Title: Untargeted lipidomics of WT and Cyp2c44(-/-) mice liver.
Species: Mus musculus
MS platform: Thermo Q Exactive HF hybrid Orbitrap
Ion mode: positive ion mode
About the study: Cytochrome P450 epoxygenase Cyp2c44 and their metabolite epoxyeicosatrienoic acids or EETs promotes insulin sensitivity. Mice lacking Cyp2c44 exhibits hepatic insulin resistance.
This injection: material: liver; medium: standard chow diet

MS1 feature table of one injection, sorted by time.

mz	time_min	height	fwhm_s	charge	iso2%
353.1569	1.46	3.1e6	14	-	-
297.1323	1.46	3.0e6	12	-	-
327.1420	1.46	2.5e6	11	-	-
395.1675	1.46	2.4e6	11	-	-
325.1047	1.46	2.3e6	8	-	-
531.3365	1.46	2.3e6	7	-	-
355.1152	1.46	2.2e6	8	-	-
291.1201	1.46	2.1e6	6	-	-
283.0942	1.46	2.0e6	7	-	-
253.1049	1.46	2.0e6	7	-	-
327.1204	1.46	1.9e6	8	-	-
353.0997	1.46	1.9e6	7	-	-
293.0784	1.46	1.8e6	6	-	-
369.1308	1.46	1.4e6	14	-	-
369.1520	1.46	1.4e6	8	-	-
309.1099	1.46	1.3e6	6	-	-
307.0942	1.46	1.3e6	5	-	-
337.1049	1.46	1.2e6	10	-	-
367.1152	1.46	1.2e6	5	-	-
371.1465	1.46	1.2e6	6	-	-
317.1246	1.46	1.1e6	5	-	-
411.1413	1.46	1.1e6	11	-	-
333.1905	1.46	1.0e6	7	-	-
399.1412	1.46	1.0e6	18	-	-
355.1356	1.46	1.0e6	4	-	-
345.1308	1.46	9.8e5	5	-	-
269.0787	1.46	9.7e5	4	-	-
315.1090	1.46	9.2e5	5	-	-
278.1597	1.48	9.4e6	11	1	-
255.1226	1.48	8.6e6	11	1	-
311.1469	1.48	6.3e6	10	1	-
337.1622	1.48	4.3e6	10	-	-
355.1737	1.48	3.4e6	13	-	-
453.2089	1.48	3.0e6	13	-	-
409.1830	1.48	3.0e6	17	-	-
365.1569	1.48	2.6e6	13	-	-
383.1677	1.48	2.3e6	15	-	-
351.1412	1.48	2.0e6	8	-	-
380.1911	1.48	1.9e6	12	-	-
353.1359	1.48	1.8e6	8	-	-
325.1258	1.48	1.7e6	8	-	-
307.1150	1.48	1.7e6	8	-	-
413.1782	1.48	1.5e6	14	-	-
371.1683	1.48	1.5e6	12	-	-
257.2335	1.48	1.4e6	7	-	-
335.1462	1.48	1.4e6	14	-	-
381.1518	1.48	1.3e6	12	-	-
415.1943	1.48	1.3e6	10	-	-
271.1167	1.48	1.2e6	8	-	-
220.1179	1.48	1.2e6	7	-	-
343.1152	1.48	1.1e6	6	-	-
426.2479	1.48	1.1e6	33	-	-
305.1354	1.48	1.1e6	4	-	-
323.0891	1.48	1.1e6	7	-	-
411.1620	1.48	1.0e6	4	-	-
359.1463	1.48	1.0e6	6	-	-
313.1264	1.48	9.6e5	6	-	-
407.1673	1.48	9.3e5	6	-	-
415.1721	1.48	9.1e5	4	-	-
292.1753	1.49	7.8e6	12	1	-
286.1648	1.49	7.6e6	15	1	-
276.1441	1.49	6.6e6	11	-	-
213.1119	1.49	6.6e6	11	-	-
350.2171	1.49	5.2e6	13	-	-
288.1442	1.49	4.3e6	11	-	-
213.2071	1.49	4.2e6	7	-	-
230.1387	1.49	3.7e6	11	-	-
397.1832	1.49	3.6e6	15	-	-
287.1488	1.49	3.2e6	20	-	-
348.1653	1.49	3.2e6	12	-	-
324.2015	1.49	2.9e6	9	-	-
232.1543	1.49	2.8e6	13	-	-
391.2149	1.49	2.4e6	22	-	-
395.2039	1.49	2.4e6	19	-	-
308.1702	1.49	2.3e6	14	-	-
497.2349	1.49	2.2e6	17	-	-
234.1335	1.49	2.1e6	12	-	-
203.2229	1.49	2.0e6	9	-	-
541.2611	1.49	1.8e6	11	-	-
293.1605	1.49	1.7e6	7	-	-
360.1649	1.49	1.7e6	12	-	-
317.1954	1.49	1.7e6	12	-	-
218.1387	1.49	1.5e6	12	-	-
278.1959	1.49	1.4e6	9	-	-
585.2885	1.49	1.3e6	9	-	-
467.2245	1.49	1.3e6	19	-	-
244.1180	1.49	1.3e6	7	-	-
266.1597	1.49	1.2e6	5	-	-
294.1910	1.49	1.2e6	10	-	-
407.2059	1.49	1.1e6	26	-	-
308.2064	1.49	1.1e6	8	-	-
275.1491	1.49	1.1e6	8	-	-
425.1780	1.49	1.0e6	6	-	-
259.1177	1.49	1.0e6	8	-	-
483.2194	1.49	9.0e5	14	-	-
320.1703	1.50	8.4e6	12	1	-
269.1381	1.50	8.3e6	14	1	-
313.1630	1.50	7.5e6	13	-	-
315.1802	1.50	5.6e6	16	-	-
248.1492	1.50	5.2e6	13	-	-
390.2483	1.50	5.1e6	35	1	-
299.1488	1.50	4.4e6	26	-	-
245.1383	1.50	3.7e6	12	-	-
399.1993	1.50	3.7e6	16	-	-
338.2171	1.50	3.2e6	13	-	-
300.1441	1.50	2.6e6	12	-	-
367.1728	1.50	2.6e6	18	-	-
330.1543	1.50	2.5e6	14	-	-
394.2068	1.50	2.5e6	16	-	-
291.1798	1.50	2.2e6	10	-	-
413.2156	1.50	2.1e6	21	-	-
273.1333	1.50	1.8e6	14	-	-
264.1441	1.50	1.8e6	10	-	-
264.1805	1.50	1.7e6	11	-	-
351.1777	1.50	1.7e6	22	-	-
316.1391	1.50	1.7e6	10	-	-
533.3254	1.50	1.5e6	5	-	-
390.1754	1.50	1.3e6	11	-	-
304.1390	1.50	1.3e6	12	-	-
408.2590	1.50	1.2e6	37	-	-
359.1693	1.50	1.0e6	12	-	-
257.1382	1.52	6.2e6	12	1	-
225.1121	1.52	5.2e6	15	-	-
350.1806	1.52	4.9e6	12	-	-
323.1466	1.52	4.3e6	12	-	-
381.1882	1.52	4.2e6	12	-	-
343.1741	1.52	4.1e6	17	-	-
243.1227	1.52	4.0e6	15	-	-
285.1328	1.52	3.6e6	11	-	-
258.1336	1.52	3.4e6	12	-	-
281.1377	1.52	3.4e6	14	-	-
329.1584	1.52	3.0e6	12	-	-
242.1386	1.52	2.5e6	11	-	-
411.1990	1.52	2.5e6	17	-	-
280.1753	1.52	2.4e6	9	-	-
306.1544	1.52	2.2e6	14	-	-
373.2217	1.52	2.1e6	22	-	-
379.1724	1.52	2.1e6	15	-	-
201.1118	1.52	2.0e6	12	-	-
237.1121	1.52	1.9e6	15	-	-
397.1616	1.52	1.7e6	19	-	-
315.1436	1.52	1.6e6	12	-	-
215.2230	1.52	1.5e6	5	-	-
389.2165	1.52	1.5e6	11	-	-
393.1877	1.52	1.4e6	17	-	-
436.2174	1.52	1.3e6	15	-	-
307.1523	1.52	1.3e6	24	-	-
204.1229	1.52	1.3e6	13	-	-
349.1614	1.52	1.3e6	11	-	-
231.1227	1.52	1.2e6	12	-	-
451.1933	1.52	1.2e6	9	-	-
527.2449	1.52	1.1e6	17	-	-
525.2666	1.52	1.0e6	15	-	-
426.2328	1.52	1.0e6	8	-	-
404.2273	1.53	8.5e6	25	1	-
276.1804	1.53	6.7e6	18	-	-
362.1807	1.53	5.2e6	12	-	-
209.1170	1.53	4.1e6	17	-	-
251.1274	1.53	3.6e6	16	-	-
229.1071	1.53	3.2e6	10	-	-
344.1695	1.53	3.1e6	15	-	-
366.2118	1.53	3.1e6	13	-	-
331.1754	1.53	2.5e6	14	-	-
259.1540	1.53	2.4e6	11	-	-
339.1204	1.53	2.3e6	11	-	-
303.1799	1.53	2.2e6	19	-	-
439.1933	1.53	1.6e6	16	-	-
241.1070	1.53	1.4e6	12	-	-
317.1596	1.53	1.4e6	11	-	-
494.2605	1.53	1.4e6	31	-	-
424.2172	1.53	1.2e6	18	-	-
256.1179	1.53	1.2e6	9	-	-
207.1014	1.53	1.0e6	11	-	-
469.2037	1.53	9.9e5	11	-	-
463.2359	1.53	9.9e5	9	-	-
422.2027	1.53	9.8e5	9	-	-
485.2351	1.53	9.3e5	15	-	-
457.2036	1.53	8.9e5	8	-	-
246.1336	1.55	5.6e6	10	-	-
372.2010	1.55	5.6e6	21	-	-
328.1748	1.55	3.3e6	17	-	-
352.1963	1.55	3.2e6	17	-	-
439.2302	1.55	2.9e6	23	-	-
457.2410	1.55	2.4e6	18	-	-
211.0963	1.55	1.7e6	13	-	-
400.1955	1.55	1.5e6	20	-	-
221.1171	1.55	1.5e6	20	-	-
471.2194	1.55	1.3e6	14	-	-
386.1812	1.55	1.3e6	11	-	-
370.1848	1.55	1.2e6	21	-	-
354.2114	1.55	1.2e6	8	-	-
272.1567	1.55	1.1e6	12	-	-
356.1688	1.55	1.0e6	8	-	-
374.1804	1.56	3.5e6	16	-	-
369.1891	1.56	3.2e6	22	-	-
298.1648	1.56	2.5e6	12	-	-
401.2159	1.56	2.4e6	28	-	-
460.2171	1.56	1.4e6	16	-	-
504.2451	1.56	1.3e6	21	-	-
416.1909	1.56	1.2e6	13	-	-
